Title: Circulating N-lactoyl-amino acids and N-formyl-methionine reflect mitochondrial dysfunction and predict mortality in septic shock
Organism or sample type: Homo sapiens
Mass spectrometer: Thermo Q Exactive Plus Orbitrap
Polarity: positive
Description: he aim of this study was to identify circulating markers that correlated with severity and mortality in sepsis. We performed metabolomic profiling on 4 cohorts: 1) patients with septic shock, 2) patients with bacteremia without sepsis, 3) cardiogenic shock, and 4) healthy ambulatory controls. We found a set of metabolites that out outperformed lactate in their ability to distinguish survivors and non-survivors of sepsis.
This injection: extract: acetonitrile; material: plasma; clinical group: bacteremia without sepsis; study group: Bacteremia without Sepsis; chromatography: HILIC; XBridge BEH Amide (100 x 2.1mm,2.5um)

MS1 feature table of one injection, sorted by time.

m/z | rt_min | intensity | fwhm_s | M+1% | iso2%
488.252 | 1.48 | 3.7e5 | 8 | - | -
876.681 | 1.48 | 3.0e5 | 10 | 60 | -
98.984 | 1.48 | 3.0e5 | 3 | - | -
874.666 | 1.48 | 2.7e5 | 8 | 67 | -
471.226 | 1.48 | 2.4e5 | 8 | - | -
124.999 | 1.48 | 2.2e5 | 7 | - | -
872.652 | 1.48 | 2.2e5 | 6 | - | -
92.508 | 1.48 | 2.1e5 | 5 | - | -
844.619 | 1.48 | 1.7e5 | 5 | - | -
87.285 | 1.50 | 1.2e6 | 5 | - | -
822.635 | 1.50 | 1.1e6 | 8 | 57 | -
820.583 | 1.50 | 6.0e5 | 6 | 62 | -
848.652 | 1.50 | 6.0e5 | 8 | - | -
89.615 | 1.50 | 5.7e5 | 5 | - | -
92.731 | 1.50 | 5.4e5 | 6 | - | -
764.558 | 1.50 | 5.4e5 | 5 | 44 | -
84.618 | 1.50 | 4.3e5 | 7 | - | -
88.288 | 1.50 | 4.0e5 | 5 | - | -
86.838 | 1.50 | 3.5e5 | 6 | - | -
84.059 | 1.50 | 3.0e5 | 6 | - | -
92.843 | 1.50 | 2.7e5 | 5 | - | -
85.173 | 1.50 | 2.4e5 | 5 | - | -
92.955 | 1.50 | 1.6e5 | 6 | - | -
740.556 | 1.50 | 1.5e5 | 9 | - | -
796.583 | 1.52 | 1.2e6 | 7 | 57 | -
768.553 | 1.52 | 1.0e6 | 8 | 52 | -
86.726 | 1.52 | 7.3e5 | 6 | - | -
792.552 | 1.52 | 6.7e5 | 7 | 45 | -
798.597 | 1.52 | 5.9e5 | 8 | 49 | -
778.537 | 1.52 | 5.4e5 | 7 | 46 | -
750.544 | 1.52 | 4.9e5 | 7 | 61 | -
748.526 | 1.52 | 4.1e5 | 6 | 57 | -
87.060 | 1.52 | 3.5e5 | 7 | - | -
81.392 | 1.52 | 2.9e5 | 9 | - | -
90.400 | 1.52 | 1.8e5 | 9 | - | -
195.639 | 1.52 | 1.8e5 | 7 | - | -
84.060 | 1.54 | 1.2e6 | 5 | - | -
754.539 | 1.54 | 1.1e6 | 7 | 55 | -
125.000 | 1.54 | 9.9e5 | 9 | - | -
110.060 | 1.54 | 8.6e5 | 6 | - | -
766.536 | 1.54 | 8.4e5 | 7 | 45 | -
86.949 | 1.54 | 8.3e5 | 7 | - | -
98.984 | 1.54 | 6.8e5 | 5 | - | -
850.667 | 1.54 | 6.0e5 | 10 | 58 | 24
189.640 | 1.54 | 5.6e5 | 7 | 32 | -
84.730 | 1.54 | 5.1e5 | 5 | - | -
716.559 | 1.54 | 3.7e5 | 6 | - | -
724.527 | 1.54 | 3.3e5 | 7 | 44 | -
752.558 | 1.54 | 3.1e5 | 9 | 40 | -
878.698 | 1.54 | 2.2e5 | 15 | - | -
87.621 | 1.54 | 2.2e5 | 7 | - | -
189.890 | 1.54 | 2.1e5 | 7 | - | -
140.011 | 1.54 | 2.1e5 | 9 | - | -
71.072 | 1.54 | 1.6e5 | 10 | - | -
85.841 | 1.54 | 1.6e5 | 7 | - | -
791.541 | 1.54 | 1.5e5 | 5 | - | -
82.506 | 1.54 | 1.4e5 | 6 | - | -
135.117 | 1.54 | 1.3e5 | 7 | - | -
902.699 | 1.54 | 1.3e5 | 10 | - | -
842.636 | 1.54 | 1.2e5 | 9 | - | -
740.523 | 1.56 | 7.0e5 | 7 | 44 | -
135.102 | 1.56 | 6.2e5 | 6 | - | -
81.505 | 1.56 | 6.1e5 | 5 | - | -
111.117 | 1.56 | 3.0e5 | 6 | - | -
211.144 | 1.56 | 2.8e5 | 6 | - | -
778.572 | 1.56 | 1.5e5 | 6 | - | -
759.284 | 1.56 | 1.4e5 | 7 | - | -
172.087 | 1.56 | 1.2e5 | 8 | - | -
718.574 | 1.58 | 1.1e6 | 6 | 35 | 28
704.523 | 1.58 | 9.7e5 | 6 | 56 | -
716.523 | 1.58 | 9.5e5 | 5 | 48 | -
718.538 | 1.58 | 7.7e5 | 6 | 41 | -
720.553 | 1.58 | 6.5e5 | 6 | 33 | -
130.065 | 1.58 | 5.9e5 | 7 | - | -
137.071 | 1.58 | 5.3e5 | 38 | - | -
742.538 | 1.58 | 4.6e5 | 11 | 76 | -
431.316 | 1.58 | 2.2e5 | 9 | - | -
772.548 | 1.58 | 1.9e5 | 5 | - | -
191.081 | 1.58 | 1.5e5 | 6 | - | -
796.524 | 1.58 | 1.4e5 | 8 | - | -
82.950 | 1.58 | 1.2e5 | 5 | - | -
153.127 | 1.58 | 1.1e5 | 7 | - | -
195.088 | 1.60 | 1.1e6 | 5 | - | -
268.154 | 1.60 | 1.0e6 | 3 | - | -
774.563 | 1.60 | 4.9e5 | 5 | - | -
184.068 | 1.60 | 4.2e5 | 10 | - | -
86.096 | 1.60 | 3.5e5 | 14 | - | -
692.559 | 1.60 | 9.4e4 | 5 | - | -
151.099 | 1.62 | 1.2e6 | 5 | - | -
673.528 | 1.62 | 1.1e6 | 4 | - | -
813.681 | 1.62 | 1.0e6 | 7 | 46 | -
785.649 | 1.62 | 1.0e6 | 6 | 50 | -
427.361 | 1.62 | 9.7e5 | 4 | - | -
757.620 | 1.62 | 9.3e5 | 5 | - | -
401.346 | 1.62 | 6.9e5 | 4 | - | -
727.574 | 1.62 | 5.8e5 | 4 | - | -
776.579 | 1.62 | 5.1e5 | 5 | - | -
816.621 | 1.62 | 5.0e5 | 18 | 71 | -
783.636 | 1.62 | 4.7e5 | 5 | - | -
647.511 | 1.62 | 4.6e5 | 4 | - | -
425.346 | 1.62 | 4.5e5 | 4 | - | -
309.081 | 1.62 | 4.5e5 | 4 | - | -
374.145 | 1.62 | 4.3e5 | 7 | - | -
592.469 | 1.62 | 3.9e5 | 6 | - | -
810.656 | 1.62 | 3.7e5 | 5 | - | -
396.310 | 1.62 | 3.5e5 | 5 | - | -
78.285 | 1.62 | 3.5e5 | 5 | - | -
904.589 | 1.62 | 3.4e5 | 7 | - | -
717.589 | 1.62 | 3.1e5 | 6 | - | -
717.558 | 1.62 | 1.8e5 | 9 | - | -
442.210 | 1.62 | 1.7e5 | 17 | - | -
482.293 | 1.64 | 1.0e6 | 6 | - | -
372.311 | 1.64 | 8.0e5 | 5 | - | -
316.111 | 1.64 | 2.6e5 | 6 | - | -
575.372 | 1.64 | 1.7e5 | 6 | - | -
299.139 | 1.66 | 1.2e6 | 7 | 14 | -
126.084 | 1.66 | 1.0e6 | 6 | - | -
126.074 | 1.66 | 9.8e5 | 11 | - | -
650.182 | 1.66 | 5.6e5 | 6 | - | -
480.344 | 1.66 | 4.8e5 | 6 | - | -
125.323 | 1.66 | 3.0e5 | 8 | - | -
285.123 | 1.66 | 2.9e5 | 19 | - | -
568.339 | 1.68 | 1.2e6 | 6 | 46 | -
80.049 | 1.68 | 1.1e6 | 32 | - | -
173.117 | 1.68 | 8.6e5 | 13 | - | -
173.120 | 1.68 | 6.7e5 | 13 | - | -
98.060 | 1.68 | 5.5e5 | 8 | - | -
126.104 | 1.68 | 4.8e5 | 14 | - | -
126.186 | 1.68 | 4.7e5 | 12 | - | -
125.996 | 1.68 | 3.8e5 | 14 | - | -
154.150 | 1.68 | 3.3e5 | 15 | - | -
570.355 | 1.68 | 3.2e5 | 6 | - | -
249.097 | 1.68 | 3.2e5 | 18 | - | -
72.081 | 1.68 | 2.6e5 | 53 | - | -
126.867 | 1.68 | 2.4e5 | 13 | - | -
244.202 | 1.68 | 2.1e5 | 11 | - | -
368.279 | 1.70 | 1.2e6 | 4 | - | -
126.043 | 1.70 | 1.1e6 | 7 | - | -
171.103 | 1.70 | 6.8e5 | 12 | - | -
358.295 | 1.70 | 4.0e5 | 6 | - | -
104.107 | 1.70 | 3.4e5 | 6 | - | -
171.037 | 1.70 | 3.3e5 | 6 | - | -
72.044 | 1.70 | 1.0e5 | 15 | - | -
510.355 | 1.72 | 1.1e6 | 5 | - | -
526.293 | 1.72 | 9.0e5 | 4 | 38 | -
991.671 | 1.72 | 7.8e5 | 5 | - | -
542.323 | 1.72 | 6.3e5 | 5 | - | -
126.071 | 1.72 | 5.4e5 | 6 | - | -
508.376 | 1.72 | 5.1e5 | 7 | - | -
108.081 | 1.72 | 4.1e5 | 13 | - | -
86.060 | 1.72 | 4.0e5 | 17 | - | -
356.279 | 1.72 | 4.0e5 | 6 | - | -
508.340 | 1.72 | 3.6e5 | 4 | - | -
272.165 | 1.72 | 3.5e5 | 24 | - | -
582.243 | 1.72 | 1.7e5 | 7 | - | -
482.324 | 1.74 | 1.2e6 | 6 | - | -
126.107 | 1.74 | 1.1e6 | 13 | - | -
482.360 | 1.74 | 7.3e5 | 5 | - | -
502.292 | 1.74 | 7.1e5 | 6 | - | -
480.309 | 1.74 | 6.1e5 | 7 | - | -
126.111 | 1.74 | 5.6e5 | 11 | - | -
554.393 | 1.74 | 4.8e5 | 7 | - | -
171.187 | 1.74 | 4.3e5 | 15 | - | -
167.118 | 1.74 | 3.3e5 | 13 | - | -
171.137 | 1.74 | 3.1e5 | 12 | - | -
154.107 | 1.74 | 3.0e5 | 11 | - | -
126.116 | 1.74 | 2.9e5 | 10 | - | -
416.315 | 1.74 | 2.6e5 | 6 | - | -
81.053 | 1.76 | 9.0e4 | 18 | - | -
70.065 | 1.78 | 3.4e5 | 13 | - | -
84.044 | 1.78 | 2.8e5 | 12 | - | -
844.653 | 1.78 | 2.5e5 | 7 | - | -
100.112 | 1.78 | 1.7e5 | 14 | - | -
330.264 | 1.78 | 1.6e5 | 10 | - | -
287.053 | 1.78 | 1.5e5 | 13 | - | -
900.799 | 1.78 | 1.1e5 | 24 | - | -
468.308 | 1.80 | 1.0e6 | 7 | 19 | -
478.293 | 1.80 | 9.6e5 | 6 | 22 | -
155.083 | 1.80 | 9.6e5 | 13 | - | -
454.293 | 1.80 | 8.1e5 | 6 | 26 | -
426.358 | 1.80 | 7.5e5 | 6 | - | -
96.081 | 1.80 | 6.3e5 | 12 | - | -
363.200 | 1.80 | 5.2e5 | 7 | - | -
818.637 | 1.80 | 4.1e5 | 17 | 47 | -
201.044 | 1.80 | 2.2e5 | 6 | - | -
112.075 | 1.80 | 2.0e5 | 11 | - | -
82.065 | 1.80 | 1.6e5 | 12 | - | -
194.092 | 1.80 | 1.6e5 | 11 | - | -
229.166 | 1.82 | 6.6e5 | 17 | - | -
128.107 | 1.82 | 5.3e5 | 14 | - | -
400.342 | 1.82 | 5.2e5 | 6 | - | -
102.091 | 1.82 | 4.8e5 | 54 | - | -
192.105 | 1.82 | 2.9e5 | 13 | - | -
673.528 | 1.82 | 2.8e5 | 4 | - | -
874.785 | 1.82 | 1.8e5 | 36 | 84 | -
787.662 | 1.82 | 1.2e5 | 8 | - | -
772.620 | 1.82 | 9.5e4 | 12 | - | -
124.076 | 1.84 | 5.2e5 | 17 | - | -
465.286 | 1.84 | 4.3e5 | 6 | - | -
483.296 | 1.84 | 2.4e5 | 7 | - | -
392.091 | 1.84 | 1.2e5 | 17 | - | -
218.092 | 1.86 | 8.4e5 | 16 | - | -
181.072 | 1.86 | 8.2e5 | 10 | - | -
230.085 | 1.86 | 5.3e5 | 11 | - | -
126.045 | 1.86 | 4.8e5 | 8 | - | -
144.102 | 1.86 | 3.5e5 | 10 | - | -
522.286 | 1.86 | 2.4e5 | 16 | - | -
215.139 | 1.86 | 1.6e5 | 10 | - | -
585.266 | 1.86 | 5.6e4 | 28 | - | -
192.160 | 1.88 | 1.4e5 | 11 | - | -
245.057 | 1.88 | 1.3e5 | 10 | - | -
198.033 | 1.88 | 8.5e4 | 11 | - | -
373.315 | 1.88 | 6.9e4 | 8 | - | -
371.299 | 1.90 | 1.8e5 | 23 | - | -
178.090 | 1.92 | 4.1e5 | 13 | - | -
246.068 | 1.92 | 3.2e5 | 12 | - | -
267.052 | 1.92 | 2.6e5 | 10 | - | -
207.068 | 1.92 | 1.9e5 | 11 | - | -
173.071 | 1.92 | 1.5e5 | 30 | - | -
303.124 | 1.92 | 1.4e5 | 11 | - | -
199.181 | 1.92 | 8.4e4 | 24 | - | -
166.032 | 1.92 | 8.0e4 | 16 | - | -
191.081 | 1.92 | 7.4e4 | 22 | - | -
850.668 | 1.92 | 5.9e4 | 11 | - | -
329.005 | 1.92 | 4.8e4 | 11 | - | -
327.008 | 1.92 | 4.1e4 | 78 | - | -
126.012 | 1.94 | 4.8e5 | 14 | - | -
123.055 | 1.94 | 4.4e5 | 12 | - | -
89.060 | 1.94 | 2.8e5 | 6 | - | -
224.061 | 1.94 | 2.3e5 | 11 | - | -
208.057 | 1.94 | 1.9e5 | 12 | - | -
132.068 | 1.94 | 1.8e5 | 7 | - | -
190.090 | 1.94 | 8.5e4 | 10 | - | -
165.048 | 1.94 | 6.0e4 | 8 | - | -
849.771 | 1.94 | 5.7e4 | 19 | - | -
328.233 | 1.96 | 7.2e5 | 13 | 19 | -
133.086 | 1.96 | 1.8e5 | 15 | - | -
321.131 | 1.96 | 1.5e5 | 16 | - | -
158.060 | 1.96 | 1.4e5 | 36 | - | -
298.097 | 1.96 | 1.3e5 | 15 | - | -
132.044 | 1.96 | 7.6e4 | 7 | - | -
205.043 | 1.96 | 5.8e4 | 8 | - | -
245.161 | 1.96 | 5.6e4 | 10 | - | -
256.175 | 1.98 | 1.2e6 | 13 | 12 | -
372.259 | 1.98 | 1.0e6 | 15 | - | -
175.087 | 1.98 | 9.6e5 | 14 | 12 | -
270.127 | 1.98 | 6.8e5 | 11 | 12 | -
199.001 | 1.98 | 5.2e5 | 45 | - | -
284.207 | 1.98 | 4.0e5 | 12 | - | -
372.231 | 1.98 | 2.4e5 | 15 | - | -
388.280 | 1.98 | 2.2e5 | 13 | - | -
240.180 | 1.98 | 2.0e5 | 11 | - | -
252.116 | 1.98 | 1.6e5 | 11 | - | -
224.057 | 1.98 | 1.5e5 | 12 | - | -
417.289 | 1.98 | 1.4e5 | 13 | - | -
212.149 | 1.98 | 1.1e5 | 11 | - | -
263.025 | 1.98 | 9.9e4 | 7 | - | -
247.051 | 1.98 | 8.7e4 | 8 | - | -
181.043 | 1.98 | 8.6e4 | 11 | - | -
413.110 | 1.98 | 5.8e4 | 5 | - | -
86.055 | 1.98 | 5.2e4 | 10 | - | -
415.253 | 2.00 | 3.8e5 | 17 | - | -
460.311 | 2.00 | 3.8e5 | 15 | 19 | -
146.980 | 2.00 | 1.4e5 | 18 | - | -
177.112 | 2.00 | 1.2e5 | 12 | - | -
261.131 | 2.00 | 8.7e4 | 11 | - | -
216.069 | 2.00 | 6.6e4 | 11 | - | -
89.060 | 2.02 | 3.1e5 | 8 | - | -
81.045 | 2.02 | 1.4e5 | 76 | - | -
459.279 | 2.02 | 1.1e5 | 17 | - | -
223.054 | 2.04 | 1.0e6 | 21 | - | -
416.285 | 2.04 | 7.8e5 | 15 | - | -
409.183 | 2.04 | 5.0e5 | 16 | 20 | -
365.157 | 2.04 | 4.2e5 | 13 | 22 | -
125.107 | 2.04 | 3.8e5 | 13 | - | -
453.209 | 2.04 | 2.9e5 | 16 | 22 | -
258.066 | 2.04 | 2.6e5 | 12 | - | -
305.157 | 2.04 | 2.4e5 | 15 | - | -
200.997 | 2.04 | 2.2e5 | 53 | - | -
373.262 | 2.04 | 2.0e5 | 13 | - | -
344.206 | 2.04 | 1.9e5 | 12 | - | -
504.337 | 2.04 | 1.8e5 | 13 | - | -
302.207 | 2.04 | 1.6e5 | 13 | - | -
239.048 | 2.04 | 1.4e5 | 22 | - | -
876.800 | 2.04 | 1.3e5 | 41 | 71 | -
165.066 | 2.04 | 1.2e5 | 7 | - | -
226.180 | 2.04 | 1.1e5 | 22 | - | -
168.123 | 2.04 | 1.0e5 | 8 | - | -
379.249 | 2.04 | 9.2e4 | 21 | - | -
97.062 | 2.04 | 6.5e4 | 13 | - | -
227.176 | 2.04 | 6.2e4 | 8 | - | -
93.021 | 2.04 | 6.0e4 | 36 | - | -
490.981 | 2.04 | 5.2e4 | 5 | - | -
522.223 | 2.04 | 4.4e4 | 10 | - | -
608.385 | 2.06 | 7.8e5 | 21 | 28 | -
393.209 | 2.06 | 4.5e5 | 15 | 17 | -
261.065 | 2.06 | 4.5e5 | 33 | - | -
243.182 | 2.06 | 4.4e5 | 12 | 14 | -
349.183 | 2.06 | 3.7e5 | 16 | 21 | -
207.110 | 2.06 | 3.2e5 | 14 | - | -
230.186 | 2.06 | 3.1e5 | 13 | - | -
151.097 | 2.06 | 2.8e5 | 11 | - | -
143.118 | 2.06 | 2.3e5 | 13 | - | -
437.235 | 2.06 | 2.0e5 | 15 | 21 | -
497.236 | 2.06 | 1.8e5 | 13 | - | -
470.205 | 2.06 | 1.6e5 | 25 | - | -
411.094 | 2.06 | 1.4e5 | 17 | - | -
481.262 | 2.06 | 1.3e5 | 17 | - | -
335.223 | 2.06 | 1.1e5 | 19 | - | -
902.816 | 2.06 | 1.0e5 | 27 | - | -
347.235 | 2.06 | 9.7e4 | 15 | - | -
89.058 | 2.06 | 9.3e4 | 16 | - | -
545.126 | 2.06 | 9.1e4 | 17 | - | -
548.364 | 2.06 | 8.7e4 | 18 | - | -
541.262 | 2.06 | 8.3e4 | 15 | - | -
589.302 | 2.06 | 8.0e4 | 10 | - | -
904.828 | 2.06 | 7.6e4 | 22 | - | -
258.218 | 2.06 | 7.3e4 | 10 | - | -
759.636 | 2.06 | 7.3e4 | 21 | - | -
815.691 | 2.06 | 6.5e4 | 19 | - | -
879.702 | 2.06 | 6.4e4 | 17 | - | -
525.288 | 2.06 | 6.0e4 | 16 | - | -
627.534 | 2.06 | 5.9e4 | 5 | - | -
147.055 | 2.06 | 5.6e4 | 31 | - | -
173.079 | 2.06 | 5.3e4 | 7 | - | -
85.028 | 2.06 | 4.7e4 | 17 | - | -
108.068 | 2.06 | 4.4e4 | 11 | - | -
550.387 | 2.06 | 3.9e4 | 16 | - | -
212.118 | 2.08 | 3.5e5 | 19 | 17 | -
124.897 | 2.08 | 1.3e5 | 18 | - | -
223.084 | 2.08 | 8.7e4 | 7 | - | -
416.257 | 2.08 | 8.1e4 | 15 | - | -
113.071 | 2.08 | 4.6e4 | 57 | - | -
462.202 | 2.08 | 4.6e4 | 27 | - | -
173.129 | 2.10 | 1.2e5 | 13 | - | -
186.126 | 2.10 | 1.1e5 | 14 | - | -
206.051 | 2.10 | 9.3e4 | 17 | - | -
199.108 | 2.12 | 6.1e4 | 11 | - | -
300.143 | 2.14 | 9.8e4 | 24 | - | -
230.140 | 2.14 | 6.5e4 | 77 | - | -
504.100 | 2.14 | 6.4e4 | 22 | - | -
256.263 | 2.14 | 5.9e4 | 42 | - | -
303.170 | 2.14 | 5.4e4 | 11 | - | -
87.055 | 2.14 | 4.9e4 | 21 | - | -
187.126 | 2.14 | 4.7e4 | 7 | - | -
166.086 | 2.14 | 4.3e4 | 21 | - | -
342.264 | 2.16 | 1.1e6 | 23 | - | -
384.079 | 2.16 | 3.3e5 | 22 | 15 | -
652.411 | 2.16 | 2.8e5 | 19 | 30 | -
401.200 | 2.16 | 1.8e5 | 24 | - | -
658.287 | 2.16 | 1.7e5 | 23 | 36 | -
410.327 | 2.16 | 1.6e5 | 18 | - | -
302.215 | 2.16 | 1.5e5 | 23 | - | -
244.191 | 2.16 | 1.2e5 | 19 | - | -
480.345 | 2.16 | 1.2e5 | 24 | - | -
376.096 | 2.16 | 1.1e5 | 16 | - | -
126.895 | 2.16 | 1.0e5 | 18 | - | -
357.279 | 2.16 | 1.0e5 | 22 | - | -
991.672 | 2.16 | 9.9e4 | 17 | - | -
117.070 | 2.16 | 8.6e4 | 18 | - | -
696.437 | 2.16 | 7.5e4 | 21 | - | -
566.322 | 2.16 | 7.1e4 | 25 | - | -
70.065 | 2.16 | 6.5e4 | 12 | - | -
610.390 | 2.16 | 6.2e4 | 17 | - | -
405.152 | 2.16 | 6.1e4 | 22 | - | -
159.113 | 2.16 | 4.7e4 | 10 | - | -
279.159 | 2.16 | 4.4e4 | 66 | - | -
124.083 | 2.16 | 4.0e4 | 19 | - | -
225.064 | 2.18 | 4.9e5 | 13 | - | -
484.221 | 2.18 | 4.0e5 | 29 | 24 | -
116.071 | 2.18 | 2.7e5 | 13 | - | -
104.071 | 2.18 | 2.5e5 | 12 | - | -
75.055 | 2.18 | 2.5e5 | 13 | - | -
240.172 | 2.18 | 2.3e5 | 19 | - | -
391.284 | 2.18 | 1.8e5 | 216 | - | -
357.235 | 2.18 | 1.7e5 | 13 | - | -
345.283 | 2.18 | 1.7e5 | 22 | - | -
508.376 | 2.18 | 1.7e5 | 23 | - | -
100.112 | 2.18 | 1.6e5 | 82 | - | -
570.356 | 2.18 | 1.0e5 | 28 | - | -
366.264 | 2.18 | 8.2e4 | 18 | - | -
592.469 | 2.18 | 7.8e4 | 24 | - | -
153.072 | 2.18 | 7.5e4 | 13 | - | -
326.709 | 2.18 | 6.5e4 | 6 | - | -
116.107 | 2.18 | 6.3e4 | 71 | - | -
250.093 | 2.18 | 6.3e4 | 13 | - | -
482.077 | 2.18 | 5.8e4 | 11 | - | -
194.104 | 2.18 | 5.6e4 | 8 | - | -
651.187 | 2.18 | 5.2e4 | 10 | - | -
312.996 | 2.18 | 4.7e4 | 6 | - | -
528.309 | 2.18 | 4.7e4 | 24 | - | -
243.134 | 2.18 | 4.5e4 | 32 | - | -
147.080 | 2.18 | 4.1e4 | 12 | - | -
240.117 | 2.18 | 4.0e4 | 13 | - | -
270.197 | 2.18 | 3.9e4 | 16 | - | -
118.069 | 2.18 | 3.9e4 | 66 | - | -
288.191 | 2.18 | 3.7e4 | 10 | - | -
850.668 | 2.18 | 3.6e4 | 6 | - | -
478.197 | 2.18 | 3.6e4 | 10 | - | -
159.970 | 2.18 | 3.6e4 | 23 | - | -
